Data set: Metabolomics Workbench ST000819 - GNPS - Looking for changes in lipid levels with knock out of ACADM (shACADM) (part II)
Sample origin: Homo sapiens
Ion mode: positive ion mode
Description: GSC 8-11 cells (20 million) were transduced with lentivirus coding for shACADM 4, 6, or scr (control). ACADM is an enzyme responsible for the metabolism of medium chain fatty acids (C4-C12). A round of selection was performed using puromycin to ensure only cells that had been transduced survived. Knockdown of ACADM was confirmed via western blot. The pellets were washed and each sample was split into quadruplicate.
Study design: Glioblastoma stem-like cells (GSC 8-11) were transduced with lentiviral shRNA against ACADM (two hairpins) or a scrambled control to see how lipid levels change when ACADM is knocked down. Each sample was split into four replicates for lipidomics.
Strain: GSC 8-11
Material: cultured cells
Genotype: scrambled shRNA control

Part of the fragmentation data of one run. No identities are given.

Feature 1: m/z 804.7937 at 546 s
804.7917	100
184.0724	9
413.2652	9
88.1131	8
380.3677	8
350.3455	6
379.3725	6
663.6671	6
414.2674	5
746.6050	5
787.6754	3
351.3393	3
717.6991	3
746.5782	3
414.2823	3
619.5746	3
605.5372	3
663.6383	3
689.6519	2
619.5433	1
631.5558	1
379.3505	1
787.8271	1
746.5334	1
744.5911	1
745.4387	1
689.6130	1
132.1395	1

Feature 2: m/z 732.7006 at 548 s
732.6972	100
184.0727	18
88.1135	9
74.0979	4
696.5754	2
715.6667	1
715.5899	1
697.6296	1
730.2042	1
395.3742	1

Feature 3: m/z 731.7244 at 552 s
731.7200	100
74.0989	18
714.6486	12
696.6514	6
184.0713	5
601.5062	3
575.5068	1
391.3150	1
297.2442	1
390.3120	1
362.2758	1
640.6247	1
102.1288	1

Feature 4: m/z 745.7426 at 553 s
88.1135	100
88.0772	15
680.6123	4
604.5288	4
604.5478	3
728.5089	2

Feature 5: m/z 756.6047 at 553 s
756.5993	100
696.5822	23
337.2401	12
739.6549	3
397.2940	1
184.0698	1
100.1134	1
551.4976	1
416.3013	1
721.6426	1
483.3577	1
739.6274	1
636.5226	1

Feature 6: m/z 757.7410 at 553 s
757.7397	100
100.1125	19
697.5893	10
338.2430	3
337.2385	3
722.6647	1
83.0877	1
722.6207	1
552.4993	1
398.2808	1
696.5951	1

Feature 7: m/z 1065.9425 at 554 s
391.2827	100
640.6243	84
1065.9298	44
675.6583	31
149.0225	9
279.1571	6
360.3532	4
658.6394	4
261.1487	3
408.3103	3
167.0340	2
978.7829	2
638.5829	1
113.1309	1
978.7531	1
978.8135	1

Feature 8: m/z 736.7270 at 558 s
736.7261	100
701.5709	16
467.4074	11
59.0638	8
719.5825	5
519.4377	5
431.2802	5
495.4377	4
491.4120	4
660.6725	3
178.9999	2
683.5737	2
547.4719	1
493.4248	1
637.6737	1
184.0719	1
449.2927	1
465.3932	1
433.2595	1
463.3778	1
683.5422	1
678.5099	1

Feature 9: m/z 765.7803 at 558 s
765.7753	100
88.1141	14
660.6610	12
678.6718	11
580.5302	9
59.0642	4
469.4166	3
748.5719	3
707.5258	2
132.1352	2
580.5584	2
264.2683	2
341.3070	2
748.6287	1
642.6619	1
549.4896	1
522.4467	1
520.4484	1
730.5842	1
707.5493	1
103.0867	1
602.5091	1
579.5246	1
493.4224	1
184.0775	1
184.0657	1
730.6509	1
320.2102	1

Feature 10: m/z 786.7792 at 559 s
786.7759	100
687.6752	60
184.0723	21
338.3421	12
350.3411	7
519.4374	6
517.4302	6
100.1132	5
484.6652	2
769.6008	2
751.6218	2
541.4367	2
601.5164	2
321.3178	1
482.6507	1
515.4051	1
751.6910	1
687.7695	1
610.8892	1

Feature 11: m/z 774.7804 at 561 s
774.7782	100
88.1135	14
687.6744	2
184.0727	1
756.7242	1
757.6652	1
739.6569	1
338.3401	1

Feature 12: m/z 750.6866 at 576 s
715.6615	100
750.6922	62
339.2901	12
313.2706	11
451.4106	10
88.1133	10
477.4302	9
733.6641	5
479.4442	3
365.3079	3
59.0644	2
578.5191	2
748.1454	2
732.7259	2
663.4717	2
361.2660	1
577.4970	1
291.2625	1
364.2654	1

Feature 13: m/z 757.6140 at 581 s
757.6115	100
481.4032	18
165.0901	17
697.5922	10
429.3738	8
269.2252	6
205.1182	2
184.0694	1
512.4759	1
119.0860	1
229.1960	1
739.5358	1
243.2200	1
569.4613	1
177.1644	1
541.4197	1
165.1167	1

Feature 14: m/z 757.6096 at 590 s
757.6128	100
481.4046	30
165.0906	29
697.5902	17
269.2256	13
429.3731	10
507.4242	1
281.2270	1
205.1207	1
521.4387	1
179.1070	1
229.1978	1
189.1641	1
243.2121	1
217.1215	1
213.1658	1

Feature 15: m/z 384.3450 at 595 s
88.1133	100
367.2664	33
255.1246	25
297.2343	12
193.0907	11
102.1276	10
288.9325	6
211.1639	5
343.1374	5
311.1901	5
116.1429	4
132.1422	4
160.1225	3
219.1798	3
74.1020	2
59.0651	2
95.0858	2
367.3087	2
349.2745	2
297.1846	2
74.0945	2
59.0559	1

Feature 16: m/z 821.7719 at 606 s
550.4898	100
548.4748	65
576.5055	53
549.4874	49
524.4739	38
547.4706	32
522.4586	24
575.5015	22
523.4725	21
578.5209	18
521.4543	14
577.5175	8
552.5032	8
804.7121	6
551.5059	4
313.2735	3
604.5347	3
496.4410	3
237.2208	2
314.2752	2
495.4437	2
786.6957	2
311.2585	1
819.0941	1
285.2429	1
263.2374	1
603.5288	1

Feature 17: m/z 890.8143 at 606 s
890.8069	100
88.1133	13
59.0637	1
88.0771	1

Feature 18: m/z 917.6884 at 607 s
917.6957	100
88.1128	15
851.7001	2
89.1162	2
901.7263	1
88.0782	1

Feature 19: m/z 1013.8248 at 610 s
1013.8236	100
953.7173	13
928.7372	13
59.0638	3
955.7511	2
953.6040	1
851.7262	1
877.7158	1
954.6904	1
996.6743	1
954.7460	1
906.6212	1

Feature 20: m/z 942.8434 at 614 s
942.8371	100
88.1135	11
551.5009	3
59.0641	1
882.6926	1
802.6821	1

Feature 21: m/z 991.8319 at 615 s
991.8264	100
827.7045	16
974.6659	5
931.7178	4
59.0641	3
549.4873	2
953.7445	2
906.7450	2
577.5161	1
947.6624	1
931.6227	1
974.8057	1
676.4462	1
931.6713	1
116.1456	1
829.7144	1
953.7829	1
827.7441	1
828.7233	1
823.7599	1
551.4985	1

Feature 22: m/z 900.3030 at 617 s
900.3086	100
578.5201	45
577.5172	23
626.5192	20
596.8580	19
595.8480	19
882.7633	18
611.8784	11
600.5032	11
612.8858	10
625.5176	9
579.5241	9
552.5063	8
883.7617	8
627.5239	7
597.8613	6
599.4955	5
576.5058	5
628.5354	4
287.2365	4
575.4967	3
613.8915	3
339.2849	3
551.5002	3
602.5236	2
269.2259	2
288.2333	2
340.2905	2

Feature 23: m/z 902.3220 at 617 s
902.3222	100
597.8621	45
613.8895	23
598.8668	4
596.8555	3
612.8830	2
614.8934	1
579.5237	1
884.7753	1
580.5189	1

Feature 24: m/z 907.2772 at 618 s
907.2715	100
102.1278	3
903.7388	3
606.8386	2
605.8302	2
607.8435	1
603.8288	1
623.4778	1
602.8242	1
559.5117	1
429.0808	1
609.8652	1
608.8422	1
430.0919	1
622.5069	1
604.8246	1
355.0682	1

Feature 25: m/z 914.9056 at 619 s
610.8703	100
611.8763	99
612.8824	60
613.8883	26
609.8608	22
565.5641	11
914.8925	10
614.8982	3
897.7742	3
577.5632	3
854.7217	2
615.5194	2
628.5405	2
896.8519	1
339.3352	1
591.5255	1
613.5131	1
616.5330	1
627.5331	1
564.5082	1

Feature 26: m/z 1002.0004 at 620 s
102.1278	100
920.2808	62
1002.0012	40
984.7945	35
656.5709	29
654.5525	25
680.5699	25
984.8284	22
628.5336	18
653.5447	15
655.5606	13
728.5676	12
627.5381	11
651.5322	10
652.5364	10
626.5197	9
678.5469	8
702.5656	8
339.2836	7
702.5485	6
699.5204	6
679.5814	6
103.1323	5
625.5312	5
914.9134	5
701.5494	5
700.5353	5

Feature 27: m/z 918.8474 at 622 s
613.8885	100
614.8955	20
612.8840	13
615.8981	1

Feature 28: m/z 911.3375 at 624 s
607.8545	100
608.8602	93
606.8480	88
609.8655	77
610.8714	60
611.8779	44
612.8852	24
613.8950	9
605.8400	8

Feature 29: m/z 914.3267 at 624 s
914.3216	100
610.8712	48
609.8641	44
611.8771	38
612.8839	24
613.8904	11
608.8576	6
614.8932	2
911.3961	1

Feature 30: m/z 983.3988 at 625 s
983.3953	100
88.1133	12
923.3002	2
924.3153	2
923.2706	1
925.3023	1
89.1163	1
917.2742	1
725.5673	1
924.2751	1
925.3438	1

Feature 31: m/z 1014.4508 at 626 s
932.7712	100
116.1439	55
929.7538	51
1014.4539	29
955.6951	22
913.3132	13
956.7841	13
931.7732	12
114.0904	12
929.7180	10
115.0848	8
613.8690	8
613.8975	7
956.7098	7
956.7562	6
951.4719	5
922.3092	5
894.7840	5
997.8380	4
956.8046	3
954.2885	3
880.7490	3
117.1062	2
118.0854	2
913.3436	2
608.8629	1
116.1038	1

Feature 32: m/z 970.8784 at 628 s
970.8702	100
88.1133	10
845.5394	2
935.6849	1
905.6449	1
910.6997	1
59.0625	1
579.5310	1
621.2969	1
875.5819	1
905.7658	1

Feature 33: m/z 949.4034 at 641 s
949.4025	100
644.9445	27
612.8896	13
645.9484	13
933.7946	6
613.8903	5
889.7303	3
643.9266	1
889.6853	1
678.5483	1
613.8661	1

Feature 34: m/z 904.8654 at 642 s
605.5480	100
577.5170	55
631.5651	50
603.5331	38
887.7935	7
549.4871	2
659.5928	2
633.5819	2
579.5334	2
580.5358	1
265.2529	1
88.1133	1

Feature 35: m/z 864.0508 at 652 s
590.5569	100
564.5413	92
563.5377	47
589.5531	44
846.7952	31
578.5198	19
577.5168	11
604.5341	8
592.5726	8
618.5900	5
591.5681	3
603.5353	3
538.5256	3
536.5111	2
537.5184	2
576.5062	1
617.5869	1
535.5087	1

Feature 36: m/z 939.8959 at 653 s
922.8249	100
592.5714	55
640.5715	33
591.5666	30
564.5394	22
590.5572	17
563.5356	15
639.5689	15
652.5330	13
589.5552	11
680.5681	9
656.5636	8
642.5823	6
616.5688	6
651.5309	6
588.5403	6
666.5866	6
88.1133	5
654.5432	5
618.5864	5
655.5616	5
612.5392	5
871.7740	5
668.5995	4
614.5487	4
679.5658	3
653.5428	3
587.5381	3

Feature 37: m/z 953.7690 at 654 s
871.7687	100
953.7684	91
868.7801	9
846.5382	2
59.0634	2
936.8288	1
601.5198	1
936.6916	1

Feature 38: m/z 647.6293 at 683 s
647.6288	100
391.3957	1
441.2890	1
373.3866	1

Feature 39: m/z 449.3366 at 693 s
449.3380	100
59.0634	46
414.2938	1
88.1120	1
407.1848	1
102.1278	1
368.3390	1
344.9243	1

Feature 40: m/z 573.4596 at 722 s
573.4642	100
59.0633	21
538.4542	1
88.1116	1
538.3281	1
513.1493	1
513.1909	1
413.2691	1

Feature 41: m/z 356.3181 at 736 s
356.3136	100
88.1132	92
339.3443	55
102.1283	19
227.1275	9
339.2065	8
249.1830	8
339.2514	7
297.1519	5
339.2884	5
321.2738	5
322.3185	4
321.2381	4
339.1786	4
260.9367	4
242.9205	4
304.3051	4
321.3134	3
253.1470	3
161.0953	3
279.2295	3
293.2145	3
59.0636	3
121.0652	3
74.0978	3
233.1512	3
165.0918	3
102.0927	3

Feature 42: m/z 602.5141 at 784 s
602.5137	100
88.1135	40
212.1172	2
525.2236	1
88.0757	1
555.2388	1
542.1996	1
525.9049	1
417.2589	1

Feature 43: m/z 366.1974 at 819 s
279.0923	100
88.1130	58
366.1982	38
201.0456	10
331.2531	4
223.1073	3
349.2683	2
282.1830	1
349.1971	1
349.2943	1
324.1911	1
296.9115	1
331.2053	1

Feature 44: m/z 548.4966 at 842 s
475.4120	100
548.5012	95
419.3506	79
149.0584	33
167.0693	19
531.4768	16
107.0493	14
531.4058	7
163.1115	5
205.1201	4
219.1732	3
88.1124	2
102.1287	2
489.2410	1
531.2941	1

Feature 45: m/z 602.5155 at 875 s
602.5139	100
88.1135	43
212.1137	1
88.0790	1
413.2584	1

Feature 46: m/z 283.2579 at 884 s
114.9616	100
102.9687	44
227.0849	41
283.2606	40
162.9877	37
171.0221	34
163.0268	34
196.1440	29
265.2506	25
265.1761	23
223.0461	21
265.2144	20
247.1710	16
266.2105	15
238.9679	14
140.0700	14
88.1132	13
223.0883	12
247.2404	11
264.9492	11
139.1114	10
199.1420	10
223.0107	10
156.0896	10
181.0130	9
140.0359	9
223.1346	9
237.1826	9

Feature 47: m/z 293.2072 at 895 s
293.2081	100
102.1282	55
88.1134	19
172.9878	7
237.1093	4
233.0429	4
275.2016	3
233.0693	2
149.0220	2
233.1237	2
210.1572	2
206.1730	2
210.1227	2
276.1880	1
247.2044	1
251.1463	1
275.1673	1
232.9749	1
258.1393	1
128.9534	1
256.9664	1
265.2296	1
60.0831	1
113.9509	1
206.1202	1
173.0069	1
168.1148	1
191.1070	1

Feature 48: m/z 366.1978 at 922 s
279.0923	100
88.1123	61
366.1982	36
201.0455	9
331.2545	5
223.1078	3
349.2722	2
282.1818	2
331.9524	1
262.0027	1
181.0601	1
314.9235	1

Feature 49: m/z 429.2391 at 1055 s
429.2397	100
383.3296	19
88.1126	9
165.0905	5
102.1291	4
371.1638	4
309.1717	3
369.1958	3
59.0639	3
385.0113	2
324.9876	2
341.0206	2
89.1170	2
295.1940	2
103.1298	1
368.9483	1
367.9790	1
368.9822	1
369.0206	1
376.9302	1
189.0494	1
116.1424	1
128.9518	1
411.2388	1
411.3189	1
394.3040	1
369.1248	1
133.9835	1

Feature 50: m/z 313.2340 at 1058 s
149.0226	100
91.0554	77
205.0847	34
296.2270	16
269.0322	8
296.1939	5
295.2257	5
278.2191	5
105.0292	4
239.0696	4
88.1129	3
212.1302	3
59.0631	3
253.0724	3
226.9893	2
65.0419	2
121.0270	2
253.0050	2
184.1081	2
187.0328	2
253.2166	2
277.2180	1
235.9961	1
296.1520	1
102.1295	1
271.9420	1
295.1852	1
182.1652	1

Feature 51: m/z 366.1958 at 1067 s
279.0918	100
366.1974	34
88.1130	33
201.0441	9
223.1072	4
331.2569	4
282.1797	3
324.1880	3
331.9469	2
314.9234	2
349.2657	2
349.2326	2
348.9827	2
296.9090	1
279.1301	1
149.0227	1
349.2975	1
59.0644	1
278.2061	1
349.1732	1
279.1735	1
